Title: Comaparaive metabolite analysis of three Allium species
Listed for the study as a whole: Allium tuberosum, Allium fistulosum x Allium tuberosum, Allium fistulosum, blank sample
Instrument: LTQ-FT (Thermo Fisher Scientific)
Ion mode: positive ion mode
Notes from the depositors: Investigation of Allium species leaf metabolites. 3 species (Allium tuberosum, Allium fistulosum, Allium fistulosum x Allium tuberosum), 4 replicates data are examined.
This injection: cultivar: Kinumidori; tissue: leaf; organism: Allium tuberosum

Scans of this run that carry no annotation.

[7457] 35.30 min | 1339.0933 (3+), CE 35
1625.315: 100 / 1625.989: 77 / 1476.579: 50 / 1477.276: 44 / 652.098: 18 / 765.182: 13 / 1121.744: 11 / 1682.443: 8 / 1403.600: 8 / 1044.167: 8

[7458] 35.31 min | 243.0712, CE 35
234.993: 100 / 201.901: 99 / 225.145: 61 / 235.774: 20 / 226.209: 14 / 197.018: 14 / 77.056: 12 / 221.982: 10 / 94.990: 8 / 115.140: 8

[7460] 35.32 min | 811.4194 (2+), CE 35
736.592: 100 / 680.093: 45 / 788.108: 20 / 737.455: 18 / 1164.588: 16 / 722.666: 11 / 1165.554: 10 / 793.681: 8 / 680.985: 7 / 801.756: 7

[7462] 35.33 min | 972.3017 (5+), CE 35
1369.969: 100 / 1296.828: 79 / 1132.258: 76 / 1462.996: 73 / 1295.988: 60 / 1167.750: 59 / 1463.898: 55 / 1196.824: 41 / 1113.123: 40 / 639.083: 37

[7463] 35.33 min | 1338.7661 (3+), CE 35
1242.540: 100 / 1625.155: 98 / 913.428: 62 / 901.830: 42

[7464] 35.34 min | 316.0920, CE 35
298.168: 100 / 273.058: 92 / 275.063: 86 / 307.180: 59 / 272.163: 49 / 261.079: 48 / 300.128: 38 / 270.180: 35 / 300.911: 30 / 273.980: 24

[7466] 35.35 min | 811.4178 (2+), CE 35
736.570: 100 / 679.889: 26 / 680.573: 26 / 788.112: 20 / 1164.534: 16 / 737.580: 13 / 722.629: 12 / 666.036: 11 / 1165.591: 10 / 1065.499: 7

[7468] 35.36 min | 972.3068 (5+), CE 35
1296.295: 100 / 1132.176: 75 / 1463.880: 68 / 1462.981: 48 / 707.316: 48 / 1370.363: 47 / 1297.204: 46 / 1168.083: 38 / 638.979: 38 / 1113.104: 33

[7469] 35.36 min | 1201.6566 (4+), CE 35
1122.567: 100 / 1161.918: 66 / 1163.141: 56 / 1249.232: 53 / 1324.007: 46 / 987.077: 33 / 1834.841: 30 / 1780.539: 28 / 1184.281: 28 / 1490.191: 28

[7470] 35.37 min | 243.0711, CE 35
225.217: 100 / 234.948: 83 / 202.091: 79 / 235.739: 53 / 227.049: 22 / 201.179: 19 / 222.116: 18 / 77.097: 15 / 241.277: 11 / 221.075: 11

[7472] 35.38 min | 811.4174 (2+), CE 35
737.028: 100 / 736.340: 98 / 680.095: 74 / 788.078: 32 / 1164.533: 25 / 722.646: 21 / 681.023: 20 / 1165.533: 17 / 793.625: 15 / 1065.450: 13

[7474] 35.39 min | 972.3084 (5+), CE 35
1296.274: 100 / 1132.351: 76 / 1463.038: 69 / 1167.908: 57 / 1370.359: 56 / 1297.241: 49 / 1369.603: 39 / 901.601: 38 / 1112.761: 37 / 707.179: 34

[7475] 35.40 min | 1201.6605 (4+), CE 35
1387.366: 100 / 1459.727: 87 / 1465.435: 75 / 1022.504: 46 / 1453.566: 44 / 1255.457: 43 / 1493.022: 37 / 1024.278: 37 / 1326.127: 37 / 1882.255: 36

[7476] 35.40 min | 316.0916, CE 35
298.168: 100 / 297.256: 86 / 261.027: 81 / 288.082: 54 / 308.106: 36 / 294.945: 32 / 309.008: 25 / 300.036: 23 / 255.290: 22 / 279.152: 22

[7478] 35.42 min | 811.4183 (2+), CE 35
736.605: 100 / 680.088: 43 / 788.088: 19 / 737.596: 16 / 1164.506: 15 / 722.633: 11 / 1165.505: 10 / 666.101: 10 / 680.993: 8 / 793.216: 7

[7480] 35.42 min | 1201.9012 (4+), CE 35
902.135: 100 / 1749.630: 97 / 1594.183: 86 / 1440.021: 68 / 1124.090: 65 / 1157.669: 63 / 808.686: 63 / 1708.977: 62 / 1251.069: 55 / 1943.090: 51

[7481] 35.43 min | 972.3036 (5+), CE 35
1463.370: 100 / 1296.768: 97 / 1295.965: 82 / 1369.713: 77 / 1370.431: 71 / 901.737: 67 / 1132.645: 67 / 1167.788: 54 / 707.411: 47 / 1112.742: 46

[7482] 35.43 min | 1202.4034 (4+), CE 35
1459.602: 100 / 1255.719: 100 / 1465.871: 67 / 1081.629: 64 / 1387.656: 63 / 1040.530: 58 / 1416.735: 51 / 1254.864: 35 / 1748.511: 34 / 1410.764: 30

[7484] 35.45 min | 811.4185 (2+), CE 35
736.628: 100 / 680.083: 44 / 1164.622: 15 / 788.132: 15 / 737.560: 15 / 722.633: 14 / 1165.595: 10 / 681.046: 10 / 793.534: 8 / 1065.480: 7

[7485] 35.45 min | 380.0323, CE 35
311.954: 100 / 311.194: 15

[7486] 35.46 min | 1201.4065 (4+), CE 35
1178.689: 100 / 957.884: 66 / 1331.796: 58 / 1709.041: 48 / 1167.012: 44 / 1465.336: 43 / 1269.829: 42 / 1149.570: 41 / 1469.767: 37 / 1040.744: 32

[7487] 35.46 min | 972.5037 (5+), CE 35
1296.433: 100 / 1463.376: 69 / 1132.177: 64 / 1369.509: 64 / 1167.714: 49 / 1370.231: 47 / 1108.621: 46 / 1112.954: 43 / 595.456: 43 / 639.438: 41

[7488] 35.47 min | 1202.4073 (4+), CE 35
1465.690: 100 / 1255.447: 87 / 1387.651: 67 / 1040.383: 38 / 1416.191: 28 / 1243.332: 23 / 1041.390: 23 / 1416.800: 23 / 1459.627: 16 / 1249.706: 16

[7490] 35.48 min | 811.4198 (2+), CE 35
736.592: 100 / 680.098: 48 / 1164.500: 19 / 788.112: 17 / 722.618: 14 / 737.621: 14 / 666.020: 13 / 1165.481: 10 / 801.684: 8 / 681.113: 7

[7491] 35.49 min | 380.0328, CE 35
311.891: 100

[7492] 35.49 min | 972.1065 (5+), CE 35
1463.022: 100 / 1296.054: 89 / 1112.709: 68 / 1296.709: 67 / 1369.908: 66 / 1167.836: 61 / 1108.419: 61 / 1132.041: 56 / 707.329: 43 / 901.569: 42

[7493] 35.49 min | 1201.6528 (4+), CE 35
1168.474: 100 / 908.974: 63 / 1498.574: 57 / 1349.867: 56 / 899.353: 54 / 1255.429: 50 / 1870.688: 49 / 632.457: 45 / 1084.718: 43 / 1812.879: 41

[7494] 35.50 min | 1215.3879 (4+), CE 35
1775.018: 100 / 1463.219: 38 / 1776.016: 37 / 1462.468: 30 / 1296.420: 28 / 1766.063: 27 / 1463.838: 18 / 1570.443: 16 / 1287.240: 16 / 1369.714: 15

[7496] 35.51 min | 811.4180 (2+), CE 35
736.293: 100 / 737.028: 94 / 680.087: 76 / 1164.556: 25 / 788.519: 19 / 722.618: 19 / 1165.537: 19 / 680.988: 15 / 666.425: 12 / 787.888: 12

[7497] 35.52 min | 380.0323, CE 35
311.892: 100

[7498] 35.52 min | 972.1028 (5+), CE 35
1296.932: 100 / 1463.280: 65 / 1370.211: 59 / 1132.201: 58 / 1167.904: 52 / 1296.086: 49 / 595.581: 45 / 601.458: 43 / 901.698: 43 / 1113.048: 42

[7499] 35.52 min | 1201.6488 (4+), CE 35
1255.765: 100 / 1249.451: 33 / 1170.772: 32 / 1436.777: 32 / 1594.758: 30 / 881.391: 20 / 1351.196: 18 / 1497.894: 17 / 1040.463: 17 / 1753.310: 16

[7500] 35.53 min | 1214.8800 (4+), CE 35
1775.505: 100 / 1462.920: 97 / 1774.635: 54 / 1766.593: 33 / 1620.986: 30 / 1296.012: 25 / 1570.170: 24 / 1463.737: 18 / 1483.613: 18 / 1454.070: 17

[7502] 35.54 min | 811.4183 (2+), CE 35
736.588: 100 / 679.839: 32 / 680.561: 26 / 1164.563: 19 / 737.549: 16 / 666.072: 14 / 788.573: 13 / 787.908: 11 / 1165.578: 10 / 723.145: 9

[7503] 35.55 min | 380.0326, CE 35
311.933: 100

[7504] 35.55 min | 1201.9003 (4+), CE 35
1606.905: 100 / 637.200: 97 / 1548.142: 97 / 1452.263: 97 / 1128.383: 97 / 850.988: 91 / 1489.322: 85 / 1705.020: 78 / 1381.409: 62 / 1242.547: 61

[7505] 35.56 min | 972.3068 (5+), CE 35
1167.762: 100 / 1296.835: 87 / 1370.417: 84 / 1296.083: 83 / 1132.329: 72 / 1112.904: 71 / 1369.478: 52 / 595.494: 52 / 1108.421: 48 / 639.220: 47

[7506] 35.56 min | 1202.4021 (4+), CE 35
1465.930: 100 / 1416.813: 45 / 1387.500: 38 / 1081.704: 30 / 1388.143: 26 / 1459.997: 24 / 1246.088: 24 / 1031.285: 22 / 1255.255: 20 / 1465.246: 17

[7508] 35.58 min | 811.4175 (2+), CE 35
736.606: 100 / 680.091: 48 / 788.119: 16 / 1164.508: 15 / 737.574: 15 / 722.631: 11 / 1165.556: 11 / 680.955: 9 / 666.481: 8 / 793.221: 7

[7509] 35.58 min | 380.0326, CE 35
311.859: 100

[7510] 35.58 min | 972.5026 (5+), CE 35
1296.469: 100 / 1463.418: 91 / 1370.321: 81 / 1112.937: 62 / 1108.461: 52 / 1132.770: 51 / 1131.967: 46 / 1297.287: 46 / 1168.327: 45 / 1462.643: 42

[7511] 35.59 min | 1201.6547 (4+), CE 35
1168.405: 100 / 1387.695: 90 / 1883.051: 74 / 1334.376: 63 / 1326.982: 59 / 1081.427: 56 / 630.031: 52 / 1240.836: 50 / 1731.540: 45 / 1535.465: 44

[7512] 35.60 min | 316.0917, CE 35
261.080: 100 / 272.853: 64 / 275.011: 49 / 308.321: 43 / 288.057: 41 / 298.108: 37 / 271.288: 31 / 279.218: 27 / 287.293: 23 / 250.148: 21

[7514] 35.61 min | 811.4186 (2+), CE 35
737.118: 100 / 736.362: 97 / 680.075: 84 / 788.114: 32 / 1164.539: 30 / 722.655: 24 / 666.045: 22 / 1165.530: 19 / 681.007: 18 / 801.767: 15

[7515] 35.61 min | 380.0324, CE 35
311.918: 100

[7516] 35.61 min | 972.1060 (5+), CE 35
1296.423: 100 / 1370.390: 65 / 1131.940: 59 / 1463.340: 58 / 1132.840: 56 / 1167.727: 49 / 1462.563: 47 / 1112.904: 42 / 901.693: 40 / 1297.320: 37

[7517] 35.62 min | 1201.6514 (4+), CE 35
860.365: 100 / 1296.667: 95 / 1386.274: 76 / 1374.701: 59 / 1142.533: 57 / 697.728: 50 / 1715.970: 46 / 1831.160: 45 / 1291.685: 44 / 998.756: 42

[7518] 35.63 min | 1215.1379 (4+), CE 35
1775.614: 100 / 1463.411: 64 / 1462.597: 50 / 1774.689: 41 / 1296.321: 35 / 1369.955: 30 / 1519.656: 29 / 1620.742: 23 / 1308.570: 21 / 1454.015: 20

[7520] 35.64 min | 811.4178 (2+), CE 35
736.996: 100 / 680.038: 74 / 736.315: 65 / 788.092: 24 / 1164.629: 23 / 681.016: 22 / 666.150: 20 / 722.655: 17 / 1165.618: 16 / 1065.472: 11

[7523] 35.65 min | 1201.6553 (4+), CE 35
1465.233: 100 / 1239.193: 59 / 1060.545: 53 / 1159.867: 50 / 1022.248: 44 / 1246.391: 44 / 1237.809: 42 / 1282.360: 42 / 1350.353: 39 / 944.109: 37

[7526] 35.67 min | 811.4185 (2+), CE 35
736.597: 100 / 680.116: 54 / 737.513: 18 / 788.120: 16 / 1164.506: 16 / 722.720: 15 / 1165.532: 11 / 680.998: 10 / 666.627: 8 / 793.260: 8

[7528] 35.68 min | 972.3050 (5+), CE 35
1296.329: 100 / 1462.838: 68 / 1132.697: 60 / 1369.906: 59 / 1297.313: 57 / 1463.805: 52 / 1113.106: 49 / 639.043: 40 / 1168.033: 40 / 707.174: 38

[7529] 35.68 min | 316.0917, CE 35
261.126: 100 / 273.046: 69 / 274.800: 48 / 293.210: 41 / 288.766: 35 / 300.317: 33 / 287.963: 32 / 260.314: 23 / 243.104: 20 / 276.260: 17

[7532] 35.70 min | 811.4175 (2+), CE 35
736.612: 100 / 680.089: 42 / 788.136: 17 / 1164.524: 17 / 737.545: 15 / 666.042: 14 / 680.989: 11 / 722.611: 10 / 1165.562: 9 / 1221.624: 7

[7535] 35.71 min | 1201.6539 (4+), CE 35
1226.130: 100 / 1118.804: 94 / 1825.487: 93 / 1033.968: 87 / 1117.001: 83 / 1144.401: 78 / 1107.639: 66 / 901.623: 62 / 1254.846: 59 / 1022.272: 50

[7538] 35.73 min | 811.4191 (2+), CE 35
736.612: 100 / 680.087: 52 / 788.089: 17 / 1164.580: 17 / 737.556: 13 / 666.124: 12 / 722.730: 11 / 1165.536: 10 / 680.980: 10 / 1221.579: 8

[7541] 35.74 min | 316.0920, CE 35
275.036: 100 / 261.089: 72 / 287.792: 71 / 273.055: 58 / 258.899: 25 / 134.048: 20 / 216.916: 19 / 177.979: 19 / 295.696: 18 / 280.182: 16

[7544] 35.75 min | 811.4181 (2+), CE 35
737.047: 100 / 736.309: 88 / 680.064: 72 / 788.171: 26 / 1164.546: 24 / 722.656: 23 / 681.058: 17 / 666.072: 17 / 1165.555: 14 / 1065.494: 13

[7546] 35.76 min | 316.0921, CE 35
261.041: 100 / 273.148: 57 / 288.044: 24 / 279.870: 19 / 286.131: 16 / 275.055: 16 / 298.128: 16 / 270.010: 13 / 244.794: 12 / 301.323: 11

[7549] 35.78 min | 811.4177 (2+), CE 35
736.585: 100 / 680.081: 49 / 737.499: 18 / 1164.572: 15 / 788.531: 11 / 666.021: 10 / 1165.576: 9 / 680.986: 9 / 787.805: 8 / 722.404: 8

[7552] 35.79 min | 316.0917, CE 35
261.015: 100 / 288.199: 58 / 306.954: 57 / 281.130: 52 / 297.966: 41 / 280.120: 41 / 273.226: 36 / 160.949: 32 / 278.872: 26 / 176.062: 23

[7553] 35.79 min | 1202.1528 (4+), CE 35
1465.293: 100 / 1387.327: 29 / 1243.263: 23 / 1747.854: 21 / 1040.494: 21 / 1255.511: 20 / 1483.912: 18 / 1337.197: 17 / 883.660: 15 / 410.096: 15

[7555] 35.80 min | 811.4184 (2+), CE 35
736.573: 100 / 680.109: 48 / 737.481: 21 / 788.105: 17 / 1164.565: 16 / 666.015: 14 / 681.030: 11 / 1165.591: 11 / 722.605: 11 / 793.802: 6

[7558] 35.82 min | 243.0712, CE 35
235.214: 100 / 225.085: 22 / 212.137: 16 / 233.929: 13 / 202.058: 11 / 227.068: 7 / 228.944: 6 / 207.097: 6 / 143.178: 6 / 169.113: 5

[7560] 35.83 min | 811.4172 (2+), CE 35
736.365: 100 / 737.041: 96 / 680.067: 89 / 788.122: 35 / 1164.576: 29 / 722.710: 24 / 1165.553: 20 / 680.984: 18 / 793.268: 14 / 666.493: 13

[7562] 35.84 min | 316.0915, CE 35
260.964: 100 / 275.004: 71 / 273.194: 47 / 296.041: 35 / 286.818: 32 / 298.900: 28 / 287.957: 21 / 298.250: 21 / 177.050: 18 / 301.982: 17

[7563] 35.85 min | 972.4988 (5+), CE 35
1463.122: 100 / 1296.394: 95 / 1132.197: 55 / 1297.213: 54 / 1369.439: 50 / 1168.244: 49 / 595.636: 47 / 1113.052: 46 / 1370.191: 44 / 901.734: 44

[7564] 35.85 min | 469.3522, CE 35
452.940: 100 / 424.940: 96 / 426.039: 60 / 454.046: 46 / 451.268: 37 / 455.093: 23 / 355.016: 18 / 428.045: 17 / 380.387: 13 / 413.356: 11

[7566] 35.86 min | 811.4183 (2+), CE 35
736.603: 100 / 680.082: 51 / 737.469: 19 / 788.101: 18 / 1164.566: 15 / 1165.602: 12 / 666.082: 12 / 722.738: 12 / 681.000: 9 / 801.722: 9

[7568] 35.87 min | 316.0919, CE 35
298.139: 100 / 297.296: 63 / 273.189: 45 / 274.314: 45 / 278.896: 39 / 270.137: 36 / 261.018: 34 / 275.069: 25 / 255.219: 23 / 301.677: 23

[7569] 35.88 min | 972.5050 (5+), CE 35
1296.417: 100 / 1463.394: 57 / 1370.125: 47 / 639.183: 43 / 1168.356: 40 / 1462.581: 37 / 1131.994: 36 / 1132.676: 35 / 901.641: 34 / 1112.954: 33

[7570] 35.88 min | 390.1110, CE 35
308.025: 100 / 321.800: 25 / 375.957: 18 / 374.901: 14 / 298.113: 8 / 358.844: 8 / 344.165: 7 / 363.916: 7 / 349.051: 6 / 362.913: 6

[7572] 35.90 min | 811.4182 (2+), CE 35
736.603: 100 / 680.570: 33 / 679.805: 25 / 737.526: 20 / 1164.570: 15 / 788.647: 11 / 666.066: 11 / 787.821: 10 / 723.089: 10 / 1165.560: 9

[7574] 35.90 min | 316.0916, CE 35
298.206: 100 / 255.980: 98 / 260.956: 84 / 275.045: 77 / 287.793: 70 / 279.180: 65 / 273.022: 64 / 296.117: 57 / 268.188: 53 / 283.116: 52

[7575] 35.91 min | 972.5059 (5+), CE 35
1296.796: 100 / 1132.381: 79 / 1369.943: 74 / 1295.972: 68 / 1167.564: 54 / 1112.905: 50 / 595.538: 48 / 639.117: 45 / 1462.516: 44 / 1370.750: 44

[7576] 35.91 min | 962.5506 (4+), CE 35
1091.990: 100 / 1124.984: 68 / 879.571: 52 / 917.215: 38 / 1003.898: 25 / 817.420: 16 / 1162.647: 16 / 846.227: 16 / 1037.311: 15 / 1119.132: 14

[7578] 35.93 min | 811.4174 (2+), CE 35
736.586: 100 / 680.075: 50 / 788.175: 18 / 737.486: 17 / 1164.474: 17 / 722.709: 14 / 666.040: 12 / 1165.497: 11 / 681.021: 8 / 793.569: 8

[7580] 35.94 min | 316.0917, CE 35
272.919: 100 / 298.209: 91 / 295.292: 79 / 274.252: 59 / 296.943: 54 / 260.830: 50 / 288.273: 50 / 306.884: 39 / 268.894: 36 / 263.720: 29

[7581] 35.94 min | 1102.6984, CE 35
665.277: 100 / 666.366: 72 / 1084.647: 33 / 647.340: 31 / 485.299: 25 / 648.399: 19 / 486.257: 18 / 1044.549: 17 / 1083.564: 17 / 892.344: 11

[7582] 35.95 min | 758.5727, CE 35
518.034: 100 / 516.031: 78 / 740.158: 74 / 441.991: 66 / 517.037: 47 / 444.057: 44 / 429.093: 41 / 503.018: 34 / 502.105: 30 / 427.126: 30

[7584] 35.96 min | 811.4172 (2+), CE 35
736.549: 100 / 680.123: 49 / 737.480: 20 / 1164.503: 18 / 666.058: 14 / 722.662: 13 / 788.577: 11 / 787.853: 9 / 1165.521: 9 / 681.077: 8

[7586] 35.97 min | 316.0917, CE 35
261.159: 100 / 273.074: 95 / 274.259: 71 / 279.941: 55 / 298.267: 45 / 262.007: 44 / 307.020: 39 / 203.083: 37 / 278.263: 36 / 255.193: 34

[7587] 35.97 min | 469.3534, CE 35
452.879: 100 / 424.930: 91 / 453.965: 56 / 425.991: 51 / 451.154: 39 / 355.016: 30 / 428.259: 27 / 433.266: 19 / 388.226: 13 / 380.673: 10

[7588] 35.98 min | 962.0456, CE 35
879.360: 100 / 817.352: 59 / 917.024: 47 / 572.055: 32 / 472.826: 31 / 835.956: 20 / 846.159: 20 / 359.950: 20 / 877.047: 18 / 783.520: 18

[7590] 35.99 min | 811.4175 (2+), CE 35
736.280: 100 / 736.892: 72 / 679.856: 46 / 680.558: 43 / 737.500: 35 / 788.107: 31 / 1164.546: 26 / 666.070: 20 / 1165.529: 16 / 723.127: 14

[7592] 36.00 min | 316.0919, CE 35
273.066: 100 / 261.008: 68 / 298.261: 62 / 288.198: 50 / 280.269: 29 / 307.761: 27 / 212.053: 26 / 271.202: 21 / 307.009: 19 / 254.003: 16

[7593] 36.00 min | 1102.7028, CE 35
666.344: 100 / 665.257: 78 / 1084.697: 38 / 647.331: 26 / 486.344: 21 / 1044.526: 19 / 648.366: 19 / 485.343: 18 / 892.497: 13 / 1083.789: 10

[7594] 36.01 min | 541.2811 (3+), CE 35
736.604: 100 / 491.391: 15 / 509.768: 11 / 737.453: 9 / 525.801: 5

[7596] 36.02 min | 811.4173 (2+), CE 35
736.592: 100 / 680.104: 47 / 788.135: 22 / 737.497: 16 / 1164.522: 16 / 666.091: 11 / 722.685: 11 / 1165.509: 9 / 681.080: 8 / 1221.542: 6

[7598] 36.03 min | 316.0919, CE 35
261.036: 100 / 297.259: 75 / 288.172: 69 / 273.122: 38 / 255.261: 36 / 283.196: 28 / 280.258: 26 / 300.945: 19 / 308.042: 19 / 250.237: 17

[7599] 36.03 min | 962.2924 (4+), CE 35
1091.836: 100 / 1124.851: 67 / 879.267: 36 / 917.204: 34 / 1037.437: 24 / 1003.812: 19 / 846.251: 16 / 473.181: 15 / 1118.506: 14 / 572.137: 13

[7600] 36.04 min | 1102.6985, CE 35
666.236: 100 / 665.278: 85 / 1084.632: 45 / 647.306: 26 / 486.358: 25 / 1044.510: 23 / 648.305: 22 / 485.351: 20 / 892.538: 9 / 607.295: 9

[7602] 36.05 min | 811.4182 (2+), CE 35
736.604: 100 / 679.870: 28 / 680.516: 27 / 1164.570: 19 / 737.534: 17 / 787.900: 13 / 788.585: 12 / 666.148: 11 / 722.591: 11 / 1165.559: 10

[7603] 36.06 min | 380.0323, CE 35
311.908: 100

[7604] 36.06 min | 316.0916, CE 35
288.074: 100 / 260.987: 97 / 298.255: 64 / 297.223: 57 / 275.059: 57 / 306.900: 47 / 256.227: 39 / 289.078: 35 / 245.053: 32 / 270.145: 31

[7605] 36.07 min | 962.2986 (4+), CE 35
1091.863: 100 / 1124.792: 54 / 879.413: 53 / 917.058: 43 / 1003.719: 37 / 1037.402: 33 / 846.398: 21 / 1118.586: 20 / 1162.659: 17 / 572.117: 15

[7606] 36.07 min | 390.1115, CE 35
308.111: 100 / 372.097: 47 / 344.245: 36 / 321.957: 29 / 343.219: 25 / 374.843: 21 / 372.911: 20 / 298.064: 20 / 361.913: 17 / 359.317: 15

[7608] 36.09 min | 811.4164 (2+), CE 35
736.613: 100 / 680.070: 50 / 1164.551: 15 / 737.564: 15 / 788.073: 14 / 722.668: 12 / 680.997: 10 / 1165.520: 9 / 665.756: 8 / 666.552: 7

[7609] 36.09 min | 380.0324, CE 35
311.863: 100

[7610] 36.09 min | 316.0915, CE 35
261.039: 100 / 298.136: 80 / 297.357: 66 / 306.715: 58 / 273.101: 39 / 300.226: 34 / 288.003: 32 / 162.019: 26 / 175.832: 26 / 278.259: 25

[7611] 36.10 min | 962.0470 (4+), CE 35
1091.921: 100 / 1124.886: 82 / 879.393: 52 / 917.048: 38 / 1037.315: 22 / 817.334: 22 / 1003.741: 21 / 846.376: 19 / 1162.514: 18 / 1209.336: 16

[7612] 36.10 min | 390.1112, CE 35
307.972: 100 / 372.373: 28 / 322.091: 23 / 375.301: 23 / 368.155: 22 / 297.811: 20 / 344.300: 16 / 282.228: 14 / 371.219: 14 / 333.760: 13

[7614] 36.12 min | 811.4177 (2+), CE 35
736.551: 100 / 680.056: 46 / 737.492: 21 / 788.063: 19 / 1164.541: 16 / 681.019: 10 / 1165.519: 9 / 665.818: 8 / 793.065: 8 / 723.080: 8

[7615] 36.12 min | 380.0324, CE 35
311.858: 100

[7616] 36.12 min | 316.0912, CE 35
273.105: 100 / 261.165: 94 / 288.027: 84 / 274.761: 77 / 306.225: 72 / 134.095: 36 / 254.253: 34 / 179.992: 32 / 258.002: 30 / 218.198: 30

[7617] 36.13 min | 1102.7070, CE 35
666.368: 100 / 665.232: 73 / 1084.568: 51 / 648.393: 26 / 647.247: 23 / 1044.473: 20 / 486.327: 19 / 485.274: 15 / 607.328: 11 / 892.519: 11

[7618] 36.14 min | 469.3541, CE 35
425.037: 100 / 452.938: 76 / 451.285: 64 / 355.230: 45 / 426.100: 45 / 454.030: 35 / 428.257: 29 / 376.843: 20 / 437.117: 15 / 377.853: 12

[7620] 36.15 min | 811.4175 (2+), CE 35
736.618: 100 / 680.079: 48 / 737.489: 21 / 1164.543: 19 / 788.148: 19 / 722.620: 13 / 681.038: 12 / 1165.591: 12 / 666.059: 11 / 801.862: 9

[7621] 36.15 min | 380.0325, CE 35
312.003: 100 / 311.225: 23 / 310.155: 5

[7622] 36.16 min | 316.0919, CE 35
261.022: 100 / 298.290: 82 / 297.182: 65 / 273.089: 53 / 288.257: 51 / 274.057: 31 / 199.102: 21 / 261.852: 20 / 307.691: 19 / 308.824: 18

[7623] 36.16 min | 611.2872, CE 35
449.258: 100 / 398.259: 96 / 448.227: 43 / 397.251: 42 / 578.284: 27 / 450.284: 20 / 399.332: 19 / 437.267: 13 / 195.078: 12 / 366.216: 11

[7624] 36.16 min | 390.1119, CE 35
308.013: 100 / 372.326: 34 / 322.087: 28 / 371.250: 20 / 375.261: 18 / 349.052: 14 / 362.204: 12 / 374.346: 12 / 266.282: 11 / 346.371: 10

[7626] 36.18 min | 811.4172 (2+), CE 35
736.565: 100 / 680.093: 50 / 737.497: 20 / 1164.572: 16 / 666.083: 11 / 788.554: 11 / 787.826: 10 / 793.157: 8 / 1165.597: 8 / 1065.423: 7

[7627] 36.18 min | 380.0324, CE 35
311.870: 100

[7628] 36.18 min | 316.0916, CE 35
261.061: 100 / 298.356: 37 / 274.329: 21 / 313.364: 19 / 278.751: 18 / 273.091: 15 / 247.003: 15 / 301.172: 13 / 275.268: 13 / 231.247: 13

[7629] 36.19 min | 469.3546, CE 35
453.010: 100 / 424.968: 87 / 451.085: 67 / 426.076: 54 / 453.963: 39 / 428.006: 30 / 452.196: 29 / 460.142: 26 / 423.106: 26 / 454.962: 23

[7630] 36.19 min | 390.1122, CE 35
308.009: 100 / 321.892: 36 / 370.115: 17 / 358.381: 13 / 346.890: 12 / 349.084: 10 / 359.023: 9 / 381.028: 9 / 363.196: 8 / 346.212: 7

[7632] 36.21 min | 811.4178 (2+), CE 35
736.544: 100 / 680.068: 46 / 737.514: 20 / 788.093: 19 / 1164.516: 17 / 1165.633: 13 / 680.975: 11 / 666.098: 10 / 801.698: 9 / 793.289: 8
